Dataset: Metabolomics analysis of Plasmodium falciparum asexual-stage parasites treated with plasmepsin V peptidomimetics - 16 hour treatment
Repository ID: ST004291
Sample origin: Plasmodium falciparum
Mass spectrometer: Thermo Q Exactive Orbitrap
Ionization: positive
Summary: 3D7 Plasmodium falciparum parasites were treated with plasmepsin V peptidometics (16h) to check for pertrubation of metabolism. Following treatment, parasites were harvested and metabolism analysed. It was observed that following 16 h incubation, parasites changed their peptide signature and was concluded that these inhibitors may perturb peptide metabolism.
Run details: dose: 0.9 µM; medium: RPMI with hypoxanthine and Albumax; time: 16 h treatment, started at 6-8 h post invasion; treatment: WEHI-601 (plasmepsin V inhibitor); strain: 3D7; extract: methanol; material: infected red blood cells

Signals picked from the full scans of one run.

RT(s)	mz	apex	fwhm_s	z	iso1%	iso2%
948	725.280	4.0e4	12	-	-	-
948	927.548	3.8e4	6	-	-	-
949	110.071	8.7e4	19	-	-	-
949	827.589	7.1e4	8	-	-	-
949	456.351	6.6e4	56	-	-	-
949	340.327	4.7e4	14	-	-	-
949	826.593	3.8e4	7	-	-	-
950	914.525	6.2e4	7	-	-	-
950	340.203	4.1e4	9	-	-	-
950	1027.505	4.0e4	6	-	-	-
951	814.577	7.4e4	9	-	-	-
951	745.618	4.6e4	7	-	-	-
951	607.699	4.1e4	9	-	-	-
951	852.530	3.8e4	4	-	-	-
952	614.668	6.2e4	4	-	-	-
952	645.663	4.2e4	4	-	-	-
952	663.648	3.7e4	3	-	-	-
953	714.627	7.2e4	6	-	-	-
953	612.675	6.1e4	9	-	-	-
953	336.104	5.7e4	11	-	-	-
953	713.628	4.1e4	4	-	-	-
953	243.980	1.4e5	51	-	-	-
953	412.764	8.8e4	12	-	-	-
953	388.719	7.2e4	8	-	-	-
953	512.720	6.9e4	9	-	-	-
953	850.545	6.9e4	7	-	-	-
953	750.589	6.7e4	5	-	-	-
953	812.588	6.5e4	8	1	34	-
953	650.634	5.8e4	6	-	-	-
953	450.719	5.2e4	5	-	-	-
954	250.807	3.1e5	52	-	-	-
954	350.763	9.4e4	11	-	-	-
954	421.173	4.9e4	13	-	-	-
954	163.075	4.5e4	6	-	-	-
954	688.601	3.7e4	3	-	-	-
954	352.762	3.7e4	12	-	-	-
954	332.257	3.6e4	11	-	-	-
955	312.807	1.2e5	36	-	-	-
955	198.922	1.1e5	42	-	-	-
955	306.774	1.1e5	11	-	-	-
955	288.006	1.1e5	59	-	-	-
955	252.805	9.4e4	35	-	-	-
955	712.631	7.4e4	9	-	-	-
955	786.565	6.2e4	5	-	-	-
955	686.610	5.3e4	5	-	-	-
955	448.739	5.2e4	10	-	-	-
955	748.608	5.0e4	4	-	-	-
955	788.558	4.8e4	6	-	-	-
955	550.679	4.5e4	11	-	-	-
955	308.772	4.2e4	9	-	-	-
956	586.652	6.0e4	8	-	-	-
956	822.543	5.6e4	7	-	-	-
957	340.314	5.3e4	5	-	-	-
957	542.648	4.0e4	4	-	-	-
957	858.521	4.0e4	7	-	-	-
957	340.718	3.7e4	4	-	-	-
957	548.697	3.6e4	6	-	-	-
958	348.784	2.5e5	26	-	-	-
958	214.850	2.0e5	22	-	-	-
958	486.716	6.4e4	18	-	-	-
958	930.467	5.9e4	15	-	-	-
958	707.593	4.9e4	9	-	-	-
959	756.578	8.2e4	19	-	-	-
959	522.671	7.9e4	25	-	-	-
959	622.641	7.6e4	11	-	-	-
959	932.463	6.9e4	6	-	-	-
959	350.783	6.8e4	25	-	-	-
959	572.658	5.8e4	5	-	-	-
959	640.624	5.2e4	15	-	-	-
959	1028.444	4.7e4	11	-	-	-
959	787.589	4.3e4	8	1	50	-
959	806.568	4.0e4	7	-	-	-
960	582.693	1.9e5	14	-	-	-
960	620.648	1.1e5	16	-	-	-
960	319.071	1.0e5	13	-	-	-
960	990.489	6.2e4	12	-	-	-
960	584.689	6.2e4	14	-	-	-
960	689.610	5.1e4	12	-	-	-
960	786.583	4.7e4	12	-	-	-
960	670.635	4.5e4	6	-	-	-
960	357.027	4.0e4	10	-	-	-
960	659.601	3.9e4	4	-	-	-
960	1000.425	3.8e4	6	-	-	-
961	272.873	2.3e5	12	-	-	-
961	718.624	1.1e5	14	-	-	-
961	642.714	1.1e5	11	-	-	-
961	604.759	6.4e4	9	-	-	-
961	914.576	5.6e4	10	-	-	-
961	508.781	4.3e4	11	-	-	-
961	274.871	3.9e4	8	-	-	-
961	835.581	3.6e4	9	-	-	-
962	446.761	3.2e5	16	-	-	-
962	506.782	1.7e5	10	-	-	-
962	312.827	1.6e5	13	-	-	-
962	778.645	9.6e4	10	-	-	-
962	816.603	9.6e4	10	-	-	-
962	854.557	8.1e4	12	-	-	-
962	370.849	8.0e4	10	-	-	-
962	856.550	6.1e4	12	-	-	-
962	876.622	6.0e4	6	-	-	-
962	818.599	5.7e4	8	-	-	-
962	1030.437	5.4e4	14	-	-	-
962	825.545	5.2e4	6	-	-	-
962	992.483	4.7e4	11	-	-	-
962	954.532	4.7e4	10	-	-	-
962	650.658	4.5e4	7	-	-	-
962	708.589	4.2e4	8	-	-	-
962	639.626	3.7e4	14	-	-	-
962	895.501	3.7e4	7	-	-	-
962	1186.446	3.7e4	7	-	-	-
962	838.664	3.6e4	7	-	-	-
963	122.081	3.3e5	27	1	5	-
963	544.738	2.2e5	12	-	-	-
963	448.762	1.0e5	12	-	-	-
963	546.736	7.4e4	12	-	-	-
963	892.512	7.2e4	13	1	50	-
963	1050.512	6.6e4	5	-	-	-
963	740.689	5.5e4	9	-	-	-
963	757.576	5.5e4	12	-	-	-
963	388.739	5.0e4	10	-	-	-
963	298.992	4.8e4	8	-	-	-
963	767.614	4.7e4	9	-	-	-
963	1088.464	3.9e4	6	-	-	-
964	176.894	2.8e5	18	-	-	-
964	408.805	1.6e5	12	-	-	-
964	680.669	1.4e5	12	-	-	-
964	952.534	8.3e4	9	-	-	-
964	720.620	6.3e4	12	-	-	-
964	601.671	5.0e4	6	-	-	-
964	621.646	5.0e4	11	-	-	-
964	737.601	4.9e4	10	-	-	-
964	319.161	4.4e4	12	-	-	-
964	700.647	3.8e4	5	-	-	-
964	98.984	3.8e4	11	-	-	-
965	682.668	5.9e4	10	-	-	-
965	794.535	4.3e4	20	-	-	-
965	644.711	4.2e4	8	-	-	-
965	571.660	4.1e4	14	-	-	-
966	453.277	6.3e4	26	-	-	-
966	688.610	5.4e4	22	-	-	-
966	855.555	4.9e4	7	-	-	-
966	194.084	4.8e4	17	-	-	-
966	776.554	4.6e4	8	-	-	-
966	690.603	4.4e4	14	-	-	-
966	669.636	4.2e4	11	-	-	-
967	484.717	1.8e5	24	-	-	-
967	758.573	7.3e4	18	-	-	-
967	298.096	6.0e4	14	-	-	-
967	894.503	6.0e4	13	-	-	-
967	777.551	5.5e4	7	-	-	-
967	524.669	5.3e4	6	-	-	-
967	738.600	4.9e4	10	-	-	-
967	845.518	4.4e4	15	-	-	-
967	826.538	4.2e4	16	-	-	-
967	820.561	4.0e4	8	-	-	-
967	641.620	3.9e4	5	-	-	-
968	658.604	5.8e4	18	1	67	85
968	523.667	3.9e4	11	-	-	-
968	200.075	3.8e4	10	-	-	-
969	896.485	4.8e4	7	-	-	-
969	858.517	4.6e4	19	-	-	-
969	340.293	4.2e4	20	-	-	-
969	759.559	3.6e4	7	-	-	-
970	447.068	9.0e4	14	-	-	-
970	212.116	4.9e4	16	-	-	-
970	398.324	4.6e4	8	-	-	-
970	553.681	4.0e4	9	-	-	-
970	760.544	3.7e4	9	-	-	-
971	622.631	7.1e4	10	-	-	-
971	199.169	4.6e4	8	-	-	-
971	215.094	4.1e4	6	-	-	-
971	163.075	4.0e4	7	-	-	-
971	116.010	4.0e4	7	-	-	-
972	243.980	1.1e5	29	-	-	-
972	227.199	5.2e4	13	-	-	-
972	724.576	4.4e4	11	-	-	-
972	844.518	4.1e4	6	-	-	-
973	448.739	6.7e4	33	-	-	-
973	302.899	4.0e4	7	-	-	-
974	722.585	5.1e4	12	-	-	-
974	424.695	4.3e4	16	-	-	-
974	660.590	4.1e4	8	-	-	-
974	888.514	4.1e4	17	-	-	-
975	637.627	3.8e4	10	-	-	-
976	386.739	1.1e5	45	-	-	-
976	350.763	6.9e4	44	-	-	-
976	784.581	4.2e4	13	-	-	-
976	588.648	3.8e4	11	-	-	-
976	185.116	3.6e4	22	-	-	-
976	278.829	3.6e4	11	-	-	-
977	306.774	7.8e4	44	-	-	-
977	788.558	5.9e4	22	-	-	-
977	308.772	3.8e4	7	-	-	-
978	338.832	8.1e4	42	-	-	-
978	822.542	5.0e4	16	-	-	-
978	624.620	4.3e4	10	-	-	-
979	230.247	3.7e4	9	-	-	-
980	686.608	6.0e4	32	-	-	-
980	261.037	4.2e4	15	-	-	-
981	329.004	6.2e4	41	-	-	-
981	550.679	5.1e4	21	1	35	-
981	251.629	4.7e4	14	-	-	-
981	538.743	3.9e4	6	-	-	-
981	340.315	3.8e4	6	-	-	-
981	587.651	3.7e4	18	-	-	-
982	586.651	5.8e4	22	-	-	-
982	486.694	4.6e4	14	-	-	-
983	198.923	8.2e4	31	-	-	-
983	290.145	4.7e4	16	-	-	-
983	812.586	5.3e4	32	-	-	-
984	314.787	8.9e4	41	-	-	-
984	712.631	6.9e4	35	-	-	-
984	786.565	6.2e4	25	1	55	-
984	650.635	5.7e4	5	-	-	-
984	886.520	4.7e4	15	-	-	-
984	682.518	4.0e4	5	-	-	-
985	288.007	9.1e4	34	-	-	-
985	750.595	5.9e4	26	-	-	-
985	438.787	5.9e4	37	-	-	-
985	618.644	5.0e4	14	-	-	-
985	850.546	4.3e4	23	-	-	-
986	227.199	5.2e4	11	-	-	-
986	316.785	3.9e4	15	-	-	-
987	309.058	1.5e5	13	-	-	-
987	340.190	6.3e4	11	-	-	-
987	227.152	4.9e4	18	-	-	-
988	388.719	4.7e4	23	-	-	-
988	342.265	4.4e4	6	-	-	-
988	814.583	4.2e4	23	-	-	-
988	387.248	3.6e4	9	-	-	-
989	376.788	8.9e4	40	-	-	-
989	302.565	5.8e4	15	3	72	-
989	340.340	5.1e4	8	-	-	-
989	614.674	4.6e4	16	-	-	-
989	163.075	4.2e4	12	-	-	-
989	718.600	3.6e4	5	-	-	-
989	227.219	3.6e4	8	-	-	-
990	412.763	6.7e4	28	-	-	-
991	96.928	7.6e4	23	-	-	-
991	250.188	5.2e4	57	-	-	-
991	748.607	4.1e4	17	-	-	-
992	638.698	6.8e4	26	-	-	-
992	450.718	5.1e4	4	-	-	-
992	210.941	4.5e4	6	-	-	-
992	476.742	4.0e4	13	-	-	-
993	612.675	6.4e4	20	-	-	-
993	512.720	5.9e4	32	-	-	-
993	887.332	5.9e4	13	1	32	-
993	676.657	4.1e4	4	-	-	-
994	172.985	1.9e5	11	-	-	-
994	152.055	7.9e4	7	-	-	-
994	908.261	5.7e4	19	-	-	-
994	714.627	4.9e4	32	-	-	-
995	177.091	4.7e4	25	-	-	-
997	462.348	4.6e4	6	-	-	-
998	584.088	2.0e5	15	-	-	-
998	97.991	8.9e4	28	-	-	-
998	870.306	7.1e4	17	-	-	-
998	680.926	3.7e4	12	-	-	-
999	340.180	5.4e4	16	-	-	-
999	291.130	5.3e4	13	-	-	-
1000	605.018	7.6e4	15	-	-	-
1000	304.161	4.8e4	14	-	-	-
1000	453.447	3.6e4	9	-	-	-
1001	405.009	7.3e4	15	-	-	-
1001	251.164	7.1e4	7	-	-	-
1001	204.134	4.5e4	6	-	-	-
1001	383.216	4.4e4	22	-	-	-
1001	222.112	4.3e4	14	-	-	-
1001	340.829	4.2e4	18	-	-	-
1001	640.697	4.1e4	15	-	-	-
1001	585.090	4.1e4	12	-	-	-
1001	212.128	3.9e4	11	-	-	-
1001	378.785	3.8e4	15	-	-	-
1001	351.250	3.7e4	8	-	-	-
1002	130.966	4.9e4	37	-	-	-
1003	642.972	5.9e4	11	-	-	-
1005	340.716	3.6e4	6	-	-	-
1006	132.076	4.3e4	15	-	-	-
1008	453.409	5.4e4	8	-	-	-
1009	340.203	5.3e4	43	-	-	-
1009	227.199	5.0e4	10	-	-	-
1009	212.116	4.3e4	28	-	-	-
1011	340.329	5.6e4	9	-	-	-
1011	414.736	4.2e4	22	-	-	-
1012	372.544	2.5e5	15	2	28	-
1014	227.152	4.4e4	24	-	-	-
1014	398.324	4.3e4	16	-	-	-
1014	622.034	4.3e4	6	-	-	-
1015	744.081	1.9e5	15	-	-	-
1015	338.174	3.6e4	12	-	-	-
1016	400.243	5.4e4	16	-	-	-
1017	472.880	5.4e4	12	-	-	-
1018	337.171	2.3e5	14	-	-	-
1018	286.819	5.5e4	39	-	-	-
1018	745.084	5.3e4	11	-	-	-
1018	340.314	5.2e4	7	-	-	-
1018	277.103	4.6e4	11	-	-	-
1018	434.924	4.4e4	9	-	-	-
1019	332.788	5.5e4	46	-	-	-
1020	298.993	1.7e5	15	-	-	-
1020	302.565	6.5e4	6	-	-	-
1020	295.149	5.3e4	21	-	-	-
1021	599.400	4.1e4	15	-	-	-
1022	336.948	1.1e5	15	-	-	-
1022	261.037	1.0e5	18	-	-	-
1022	160.901	8.0e4	54	-	-	-
1022	243.026	6.1e4	14	-	-	-
1023	203.052	1.3e5	12	-	-	-
1023	278.063	1.3e5	15	-	-	-
1023	199.101	1.2e5	16	-	-	-
1023	225.016	6.4e4	10	-	-	-
1023	196.877	6.4e4	38	-	-	-
1023	340.177	5.0e4	7	-	-	-
1024	427.094	1.4e5	13	1	20	-
1024	465.050	6.3e4	12	-	-	-
1024	226.128	3.9e4	9	-	-	-
1026	462.349	5.0e4	14	-	-	-
1026	342.265	4.9e4	21	-	-	-
1027	250.843	7.6e4	44	-	-	-
1027	340.293	4.3e4	11	-	-	-
1028	374.155	1.3e5	15	1	27	-
1028	177.091	4.5e4	14	-	-	-
1028	453.238	3.8e4	8	-	-	-
1029	340.191	6.1e4	7	-	-	-
1029	351.249	4.4e4	11	-	-	-
1029	230.186	3.8e4	15	-	-	-
1030	128.070	4.3e4	16	-	-	-
1031	194.877	1.2e5	43	-	-	-
1032	230.853	7.3e4	33	-	-	-
1032	239.138	3.9e4	13	-	-	-
1033	294.854	4.0e4	12	-	-	-
1033	234.869	3.8e4	10	-	-	-
1034	525.197	5.7e4	10	-	-	-
1034	227.199	5.5e4	18	-	-	-
1034	290.098	4.6e4	11	-	-	-
1034	498.402	4.4e4	9	-	-	-
1035	194.032	7.5e4	46	-	-	-
1035	285.742	4.2e4	8	-	-	-
1036	112.931	4.1e4	20	-	-	-
1037	252.962	1.1e5	12	-	-	-
1037	222.109	8.7e4	16	-	-	-
1037	116.034	5.1e4	9	-	-	-
1038	159.040	1.2e5	13	-	-	-
1038	217.004	1.2e5	14	-	-	-
1038	1049.387	1.1e5	14	1	47	-
1038	88.039	3.7e4	8	-	-	-
1039	199.032	8.6e4	13	-	-	-
1039	1032.359	7.9e4	23	1	49	-
1039	260.053	4.5e4	15	-	-	-
1039	415.991	3.8e4	8	-	-	-
1040	209.068	1.1e5	23	-	-	-
1040	340.314	5.3e4	9	-	-	-
1040	870.305	3.7e4	25	-	-	-
1040	227.138	3.6e4	22	-	-	-
1041	216.010	9.0e4	13	-	-	-
1041	104.070	6.8e4	26	-	-	-
1041	191.139	4.6e4	8	-	-	-
1041	341.083	4.5e4	12	-	-	-
1041	554.639	3.9e4	11	-	-	-
1043	1070.315	3.9e5	13	1	42	24
1043	484.276	2.0e5	16	1	23	-
1043	378.036	1.6e5	13	1	10	-
1043	727.021	8.2e4	15	1	20	45
1043	1054.342	7.1e4	13	-	-	-
1043	462.193	4.9e4	15	-	-	-
1043	240.170	4.9e4	9	-	-	-
1043	328.054	4.6e4	11	-	-	-
1043	243.026	4.1e4	10	-	-	-
1044	491.300	5.6e4	4	-	-	-
1045	340.081	3.2e5	13	-	-	-
1045	257.152	4.9e4	17	-	-	-
1046	787.041	1.3e5	15	-	-	-
1046	308.584	7.8e4	11	-	-	-
1046	302.564	5.2e4	13	-	-	-
1046	538.126	3.7e4	8	-	-	-
1047	326.056	2.0e5	15	2	30	-
1047	689.064	1.7e5	16	1	38	33
1047	309.094	7.0e4	19	-	-	-
1047	824.993	6.1e4	13	-	-	-
1047	711.046	6.0e4	14	-	-	-
1047	212.079	5.5e4	9	-	-	-
1047	381.079	5.3e4	14	-	-	-
1047	212.062	4.0e4	12	-	-	-
1047	847.060	4.0e4	8	-	-	-
1047	174.087	3.9e4	17	-	-	-
1047	227.217	3.9e4	5	-	-	-
1047	163.075	3.6e4	9	-	-	-
1048	346.046	3.0e5	17	1	14	12
1048	456.351	7.1e4	45	-	-	-
1048	340.336	6.6e4	7	-	-	-
1048	771.068	6.1e4	15	-	-	-
1048	298.569	5.6e4	6	-	-	-
1048	632.132	5.5e4	5	-	-	-
1048	148.039	5.1e4	63	-	-	-
1048	212.133	4.9e4	6	-	-	-
1048	310.086	3.7e4	6	-	-	-
1048	738.052	3.7e4	7	-	-	-
1049	635.139	3.3e5	14	1	26	18
1049	908.261	1.7e5	13	1	40	24
